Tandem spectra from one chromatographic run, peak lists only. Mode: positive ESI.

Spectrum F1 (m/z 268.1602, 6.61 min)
strong (>30%): 122.0570 151.0959 183.0857 195.1095 238.1641 268.1617
medium (5-30%): 95.0338 106.0261 108.0414 110.0574 149.0796 152.1003 166.0831 184.0885 193.0942 196.1124 239.1675
weak (<5%): 123.0608 124.0361 181.0698 182.0768 206.1496

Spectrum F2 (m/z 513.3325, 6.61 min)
strong (>30%): 195.1093 268.1615
medium (5-30%): 95.0338 122.0569 151.0958 183.0855 238.1637 266.1459 269.1646
weak (<5%): 106.0258 108.0415 110.0571

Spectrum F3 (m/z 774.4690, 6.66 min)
strong (>30%): 284.1273 302.1385 456.2487 499.3045 529.3012
medium (5-30%): 303.1411 320.1494 356.1715 369.1818 371.1953 383.1961 412.2365 414.2275 457.2521 500.3072 530.3046
weak (<5%): 254.1292 255.1372 285.1308 313.1171 527.2891 531.3080

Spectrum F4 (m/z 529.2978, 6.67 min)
strong (>30%): 284.1274 302.1380 320.1488 499.3038
medium (5-30%): 211.0751 216.1833 225.0903 243.1006 254.1300 255.1367 272.1426 273.1491 282.1673 286.1196 290.1520 303.1424 304.1312 456.2508 467.2896 500.3068 527.3066 529.3035

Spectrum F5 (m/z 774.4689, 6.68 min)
strong (>30%): 284.1275 302.1382 456.2495 499.3039 529.3010
medium (5-30%): 285.1303 303.1419 320.1492 356.1732 369.1803 371.1965 383.1968 412.2360 457.2528 500.3052 530.3044
weak (<5%): 255.1371 273.1475 313.1192 384.1987 414.2278 531.3074

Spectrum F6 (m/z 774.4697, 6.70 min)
strong (>30%): 284.1283 302.1393 456.2500 499.3042 529.3025
medium (5-30%): 285.1314 303.1419 320.1497 356.1729 369.1801 371.1956 383.1964 412.2361 414.2301 457.2534 500.3071 530.3056
weak (<5%): 254.1289 255.1375 273.1474 313.1179 531.3066

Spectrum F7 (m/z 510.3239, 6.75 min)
strong (>30%): 268.1627
medium (5-30%): 122.0575 129.1144 151.0965 183.0861 195.1100 216.1828 238.1646
weak (<5%): 95.0343 269.1658 284.1277 302.1385 499.3040

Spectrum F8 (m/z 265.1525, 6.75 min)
strong (>30%): 122.0574 151.0962 183.0862 195.1100 238.1647
medium (5-30%): 95.0342 108.0419 110.0573 124.0369 154.0540 166.0836 172.0651 182.0784 203.1429 212.1480 219.1479 221.1530 240.1251
weak (<5%): 206.1516 218.1643 222.1156 230.1579

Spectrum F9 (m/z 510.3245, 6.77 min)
strong (>30%): 268.1628
medium (5-30%): 122.0574 129.1146 151.0965 183.0863 195.1101 216.1830 238.1647
weak (<5%): 95.0343 284.1272 302.1384 499.3041

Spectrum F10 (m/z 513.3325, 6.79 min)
strong (>30%): 268.1627
medium (5-30%): 95.0341 122.0575 151.0964 183.0860 195.1099 238.1647 269.1659
weak (<5%): 108.0418 110.0575

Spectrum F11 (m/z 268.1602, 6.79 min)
strong (>30%): 122.0573 151.0963 183.0861 195.1100 238.1649 268.1626
medium (5-30%): 95.0343 108.0418 110.0575 152.1006 166.0836 184.0894 196.1137 239.1679
weak (<5%): 123.0605 124.0366 206.1510

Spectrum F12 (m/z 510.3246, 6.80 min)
strong (>30%): 268.1628
medium (5-30%): 122.0573 129.1142 151.0965 183.0862 195.1099 216.1832 238.1649
weak (<5%): 95.0345 269.1668 284.1275 302.1392

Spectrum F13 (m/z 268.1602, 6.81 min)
strong (>30%): 122.0574 151.0965 183.0862 195.1100 238.1648 268.1629
medium (5-30%): 95.0342 108.0417 110.0574 152.1007 166.0835 196.1131 239.1682
weak (<5%): 124.0367 182.0780 184.0894 206.1520

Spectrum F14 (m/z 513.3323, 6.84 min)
strong (>30%): 195.1097 268.1624
medium (5-30%): 95.0342 122.0572 151.0962 183.0859 238.1644 269.1656
weak (<5%): 108.0416 110.0572

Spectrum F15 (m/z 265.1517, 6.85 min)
strong (>30%): 151.0965 183.0857 195.1098 238.1649
medium (5-30%): 86.0971 95.0335 108.0417 110.0578 122.0571 154.0527 166.0831 172.0636 190.0764 203.1419 206.1519 212.1473 221.1527 230.1589 240.1266 258.1368

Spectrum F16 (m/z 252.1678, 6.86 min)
strong (>30%): 206.1644 252.1698
medium (5-30%): 120.0804 136.0866 137.1040 151.1100 152.1176 166.0858 191.1414 207.1685 208.1803
weak (<5%): 95.0604 125.1057 163.1105 164.1187 176.1172

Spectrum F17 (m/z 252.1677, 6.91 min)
strong (>30%): 206.1648 252.1703
medium (5-30%): 136.0871 137.1050 151.1102 152.1177 191.1411 207.1673 208.1800
weak (<5%): 95.0612 121.0765 122.0833 125.1074 150.1034 163.1103 164.1168 168.0903 176.1172 189.1375 193.1554

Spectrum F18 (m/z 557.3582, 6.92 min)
strong (>30%): 124.0365 195.1225 227.1125 239.1363 312.1890
medium (5-30%): 138.0526 166.0834 268.1623 282.1908 313.1922
weak (<5%): 95.0344 125.0432 196.1253 240.1388

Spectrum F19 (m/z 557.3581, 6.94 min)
strong (>30%): 227.1123 239.1361 312.1887
medium (5-30%): 124.0366 138.0520 166.0833 195.1222 268.1628 282.1910 313.1925
weak (<5%): 95.0340 125.0432 228.1173 240.1389

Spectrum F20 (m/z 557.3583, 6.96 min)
strong (>30%): 124.0366 195.1219 227.1125 239.1364 312.1892
medium (5-30%): 138.0523 166.0840 268.1623 282.1919 313.1923
weak (<5%): 95.0340 125.0440 196.1259 240.1396

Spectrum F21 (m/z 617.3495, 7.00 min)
strong (>30%): 328.1543 346.1649 587.3561 617.3539
medium (5-30%): 128.0021 198.0674 199.0745 216.0777 217.0830 230.0567 234.0892 248.0672 298.1552 312.1893 316.1659 323.1650 327.1445 329.1564 347.1675 364.1763 544.3029 588.3604

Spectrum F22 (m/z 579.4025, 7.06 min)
strong (>30%): 173.1407 260.2089
medium (5-30%): 102.0550 155.1299 205.1301 243.2069 261.2124 290.2068 291.1486
weak (<5%): 174.1432

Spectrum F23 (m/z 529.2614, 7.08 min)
strong (>30%): 227.1174 255.1123 283.1068
medium (5-30%): 70.0649 130.0645 228.1201 229.1538 256.1150 284.1102 312.1866 380.1597 511.2557
weak (<5%): 381.1637

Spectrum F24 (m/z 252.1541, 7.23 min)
strong (>30%): 134.0458 182.0492 250.1117 252.1567
medium (5-30%): 135.0490 144.0436 165.0229 183.0512 184.0453 194.0494
weak (<5%): 109.0500 167.0236

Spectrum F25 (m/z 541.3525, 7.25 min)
strong (>30%): 252.1571 312.1890
medium (5-30%): 95.0338 124.0365 144.0442 195.1229 227.1119 239.1371 253.1595 313.1924

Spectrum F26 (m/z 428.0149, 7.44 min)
strong (>30%): 144.0439 292.0056
medium (5-30%): 129.9961 145.0474 266.9887 273.0320 285.0001 301.0122 303.0115
weak (<5%): 310.9784

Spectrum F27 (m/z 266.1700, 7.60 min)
strong (>30%): 266.1719
medium (5-30%): 83.0606 151.0966 153.1025 195.1103
weak (<5%): 103.0545 121.0639 122.0579 131.0495 183.0860 197.1282 264.1561

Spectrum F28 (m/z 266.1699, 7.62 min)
strong (>30%): 266.1719
medium (5-30%): 83.0607
weak (<5%): 120.0441 122.0576 131.0482 151.0959 153.1020 183.0840 195.1098 238.1649 264.1564

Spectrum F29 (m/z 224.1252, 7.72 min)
strong (>30%): 149.0230
medium (5-30%): 121.0278 122.0597 136.1118 150.0265 178.1228 222.1669

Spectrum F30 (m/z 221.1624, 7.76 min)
strong (>30%): 135.0914 149.0231 221.1645
medium (5-30%): 136.0971 150.1149 151.1226
weak (<5%): 121.0282 150.0263 173.1069 203.1544

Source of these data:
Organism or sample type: Burkholderia
Acquired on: impact
Preparation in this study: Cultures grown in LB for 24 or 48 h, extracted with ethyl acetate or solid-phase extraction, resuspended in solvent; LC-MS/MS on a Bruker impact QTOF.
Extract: ethyl acetate
Medium: LB
Strain: Burkholderia cenocepacia K56-2
Time: 48 h
Project: Burkholderia trimethoprim LB
